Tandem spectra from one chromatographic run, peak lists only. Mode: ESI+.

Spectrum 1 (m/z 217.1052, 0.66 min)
strong (>30%): 217.1035
medium (5-30%): 83.0859 149.9990 92.9028 194.9976 201.0330 84.9599 211.2074
weak (<5%): 209.0337

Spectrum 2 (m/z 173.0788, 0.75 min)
strong (>30%): 173.0773
medium (5-30%): 150.0159 84.9628 81.0675 131.9274 167.9694 90.9025 128.9842 149.9641 149.9370 102.9701 104.0084 171.0565

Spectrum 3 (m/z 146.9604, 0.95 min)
strong (>30%): 146.9605 128.9502 114.9702
medium (5-30%): 128.0187 123.9592 130.0110 84.9605 124.0160 129.0211 117.0015 115.9730 110.0075 133.9574 86.9547 128.9167 103.9551 143.9835 125.9602

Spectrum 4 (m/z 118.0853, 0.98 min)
strong (>30%): 118.0856
medium (5-30%): 92.9456
weak (<5%): 99.9675

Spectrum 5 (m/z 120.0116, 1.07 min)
strong (>30%): 120.0115
medium (5-30%): 90.9463 115.0050 91.9564 78.9812 96.9959 104.9513 108.9556 86.9431 101.0421

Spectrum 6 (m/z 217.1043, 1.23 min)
strong (>30%): 217.1074
medium (5-30%): 78.0874 147.9900 207.0526 199.1672 199.9222 193.0028 133.9283 92.8978

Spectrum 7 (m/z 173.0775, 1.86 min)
strong (>30%): 173.0785 84.9595 150.0112
medium (5-30%): 102.9730 126.9653 127.0777 124.9548 99.0042 130.9291 162.0063 117.9352 154.9384 90.9006 167.9668 132.0022 120.0567

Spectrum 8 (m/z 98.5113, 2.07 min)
strong (>30%): 96.0082 87.0041
medium (5-30%): 86.0054 79.0193
weak (<5%): 95.0115 88.0013 94.9979

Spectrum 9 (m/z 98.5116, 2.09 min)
strong (>30%): 87.0042 96.0088
medium (5-30%): 95.0117 86.0068 97.0099 88.0226

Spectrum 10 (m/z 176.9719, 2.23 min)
strong (>30%): 176.9739 114.9713 146.9622 158.9645
medium (5-30%): 128.9498 153.9491 120.9792 158.0007 160.0777 154.9430 175.0447 124.9965 103.0409 171.0097 114.9454 116.0025 155.0424 159.0116

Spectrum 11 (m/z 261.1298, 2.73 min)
strong (>30%): 261.1303
medium (5-30%): 131.0723 142.0447 214.0121 200.9196 236.0733 238.1092

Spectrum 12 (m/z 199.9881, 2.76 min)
strong (>30%): 176.9728 114.9707 146.9610 158.9601
medium (5-30%): 153.9529 183.1423 135.1770 138.9900 88.9473 133.9899 175.9358 137.0949 134.9396 178.9739 114.9485 114.9334 174.9850 175.0451

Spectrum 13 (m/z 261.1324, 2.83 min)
strong (>30%): 218.9853 237.0750 199.1714 254.9554 259.1176 172.9940 116.0671
medium (5-30%): 258.0359 257.1468

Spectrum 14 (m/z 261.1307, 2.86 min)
strong (>30%): 261.1315
medium (5-30%): 203.0733 194.0101

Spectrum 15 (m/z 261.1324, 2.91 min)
strong (>30%): 238.8958 259.1057 199.0796 129.9525 134.9980 236.9086 116.9651
medium (5-30%): 229.0351

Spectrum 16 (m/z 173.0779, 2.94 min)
strong (>30%): 149.9388 173.0782
medium (5-30%): 131.9254 133.9794 150.0162 145.9876 143.9753 169.9592 155.9721

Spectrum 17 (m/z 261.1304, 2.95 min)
strong (>30%): 261.1289
medium (5-30%): 87.0445 81.8927 207.0910 137.1014 172.9942
weak (<5%): 258.0571

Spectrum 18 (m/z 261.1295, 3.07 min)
strong (>30%): 261.1326
medium (5-30%): 184.9924 171.0849 114.9485 151.9801 218.8199 163.0251

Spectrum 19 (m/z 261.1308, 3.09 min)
strong (>30%): 261.1320
medium (5-30%): 220.9032 259.1058 94.0699 109.9677 151.0723 165.0099
weak (<5%): 153.9570

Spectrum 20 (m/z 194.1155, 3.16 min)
strong (>30%): 194.1195
medium (5-30%): 139.9812 151.0923 178.9901 192.1600 143.0101
weak (<5%): 170.9701

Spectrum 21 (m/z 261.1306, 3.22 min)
strong (>30%): 261.1303
medium (5-30%): 259.1127 166.0155 202.1115 243.1230 239.0746 90.9788 193.0683 259.1484
weak (<5%): 99.9838

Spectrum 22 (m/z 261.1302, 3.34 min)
strong (>30%): 261.1306
medium (5-30%): 86.1051 231.2501 121.0956 226.9268 259.1084 114.9640 237.9476 153.0215
weak (<5%): 194.9016

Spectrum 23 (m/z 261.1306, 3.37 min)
strong (>30%): 261.1329
medium (5-30%): 231.8920 240.1840 238.9146 190.8683 218.8693 259.2487

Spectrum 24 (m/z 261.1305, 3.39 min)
strong (>30%): 261.1304
medium (5-30%): 260.1192 260.0016 260.8904

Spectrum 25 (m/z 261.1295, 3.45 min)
strong (>30%): 261.1331
medium (5-30%): 236.8950 142.8929 177.1684 110.0698 259.1063 93.0702

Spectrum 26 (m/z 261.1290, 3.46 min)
strong (>30%): 261.1298
medium (5-30%): 189.1085 219.9458 195.8909

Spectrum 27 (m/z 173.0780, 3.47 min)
strong (>30%): 173.0780
medium (5-30%): 131.9988 149.9401 149.9677 130.9644 154.9601 169.9500 167.9568

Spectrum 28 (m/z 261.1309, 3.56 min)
strong (>30%): 254.9276 259.1149 243.8808 239.0717

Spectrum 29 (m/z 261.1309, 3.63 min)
strong (>30%): 261.1313
medium (5-30%): 210.9201 95.0845 137.0260 190.9542 259.1185
weak (<5%): 256.8962

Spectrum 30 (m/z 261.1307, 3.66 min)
strong (>30%): 261.1311
medium (5-30%): 236.0267 98.9758 137.9680 246.9082

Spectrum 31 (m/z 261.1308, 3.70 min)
strong (>30%): 261.1331
medium (5-30%): 125.1279 97.0618 135.8195

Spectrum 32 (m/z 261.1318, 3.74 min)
strong (>30%): 261.1303
medium (5-30%): 223.8901 129.0207 254.0431 192.9797 254.9552

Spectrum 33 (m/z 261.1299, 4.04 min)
strong (>30%): 261.1339
medium (5-30%): 259.1236 95.0859 226.8954 229.9333
weak (<5%): 228.8565

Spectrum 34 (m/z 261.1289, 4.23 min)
strong (>30%): 261.1290
medium (5-30%): 115.9647 94.0666 156.0691 80.9414 199.1342 259.1164
weak (<5%): 119.0482 228.8955

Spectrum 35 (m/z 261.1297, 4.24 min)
strong (>30%): 261.1295
medium (5-30%): 117.9609 255.9087 236.8848
weak (<5%): 165.0906 256.8857 215.9340 216.9230

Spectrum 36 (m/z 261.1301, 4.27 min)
strong (>30%): 261.1302
medium (5-30%): 259.1139 135.0097 238.9816 215.9382
weak (<5%): 164.9242 214.8923

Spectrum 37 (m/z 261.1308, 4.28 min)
strong (>30%): 261.1285
medium (5-30%): 129.0575 243.8908 238.9341

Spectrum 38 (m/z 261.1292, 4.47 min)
strong (>30%): 261.1303
medium (5-30%): 163.1471 249.9089 150.0473 257.9373 239.9925 200.8675
weak (<5%): 233.8977

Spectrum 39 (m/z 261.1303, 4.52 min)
strong (>30%): 261.1312
medium (5-30%): 226.9889 97.1006 124.0918 213.9688 139.9924 254.9425

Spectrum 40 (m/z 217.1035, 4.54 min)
strong (>30%): 217.1041
medium (5-30%): 210.9162 167.9873 122.9049 152.1505 134.8854 193.9163

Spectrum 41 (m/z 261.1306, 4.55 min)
strong (>30%): 261.1296
medium (5-30%): 208.0271 226.8702 199.1702 215.9230 175.0807 221.8766
weak (<5%): 133.1013

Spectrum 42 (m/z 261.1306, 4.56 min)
strong (>30%): 261.1304
medium (5-30%): 238.8819 225.8897 200.2092 254.9559 188.1376
weak (<5%): 210.9213 259.1268 236.9398 259.2890

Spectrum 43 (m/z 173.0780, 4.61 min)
strong (>30%): 173.0775
medium (5-30%): 95.0472 131.9658 156.1760 122.0141 87.0427 150.0086
weak (<5%): 167.9489

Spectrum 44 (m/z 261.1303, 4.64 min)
strong (>30%): 261.1293
medium (5-30%): 236.8819 180.9882 199.1619 238.8801 116.9715
weak (<5%): 193.0352 200.8883

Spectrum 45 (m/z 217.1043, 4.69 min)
strong (>30%): 217.1047
medium (5-30%): 210.9145 166.2169 151.9375
weak (<5%): 88.0754

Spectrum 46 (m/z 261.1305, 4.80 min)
strong (>30%): 261.1289
medium (5-30%): 243.2287 204.1094 259.1104 195.8660 254.9515

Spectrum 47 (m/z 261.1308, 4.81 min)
strong (>30%): 261.1278
medium (5-30%): 236.8820 251.9074 193.0437 215.8941

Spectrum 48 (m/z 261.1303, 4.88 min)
strong (>30%): 261.1300
medium (5-30%): 259.1198 145.0647 115.9632 98.9844 254.9008

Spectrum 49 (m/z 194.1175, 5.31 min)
strong (>30%): 194.1141
medium (5-30%): 118.9695 135.0459 87.0410 165.0252 181.9785 135.0015
weak (<5%): 135.0783

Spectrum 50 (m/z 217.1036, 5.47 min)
strong (>30%): 217.1029
medium (5-30%): 123.0801 157.0788 151.9284 169.9827 195.9878

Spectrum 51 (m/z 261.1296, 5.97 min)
strong (>30%): 261.1312
medium (5-30%): 259.1278 225.1740 233.1246

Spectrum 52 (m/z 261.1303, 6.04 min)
strong (>30%): 261.1299
medium (5-30%): 259.1204 236.9431 91.0580 220.9058

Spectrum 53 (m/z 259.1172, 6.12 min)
strong (>30%): 259.1162
medium (5-30%): 252.9545 115.9296 161.0011 235.9220 179.1660
weak (<5%): 121.1027 241.1401 136.0863 244.0296

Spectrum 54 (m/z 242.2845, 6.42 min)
strong (>30%): 242.2839
weak (<5%): 127.1465

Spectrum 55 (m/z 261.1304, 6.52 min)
strong (>30%): 261.1302
medium (5-30%): 121.0629 189.1608 104.9369 105.0693 228.8995 244.1248 259.1230 238.8719 148.0879 249.8851 241.8549

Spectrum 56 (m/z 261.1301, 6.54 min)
strong (>30%): 261.1289
medium (5-30%): 195.1499 259.1109 215.1308 124.0845 244.1704

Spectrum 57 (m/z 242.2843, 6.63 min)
strong (>30%): 242.2846
weak (<5%): 98.9187

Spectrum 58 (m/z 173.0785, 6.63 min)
strong (>30%): 173.0780
medium (5-30%): 149.9613 149.9344

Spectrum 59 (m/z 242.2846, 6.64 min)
strong (>30%): 242.2827
medium (5-30%): 85.1005

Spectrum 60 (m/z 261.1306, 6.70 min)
strong (>30%): 261.1302
medium (5-30%): 259.1147 183.1864 259.2245
weak (<5%): 138.0864

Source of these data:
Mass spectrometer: maXis
Sample: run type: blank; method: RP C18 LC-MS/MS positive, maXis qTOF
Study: AMG 500 antibiotics 09222016
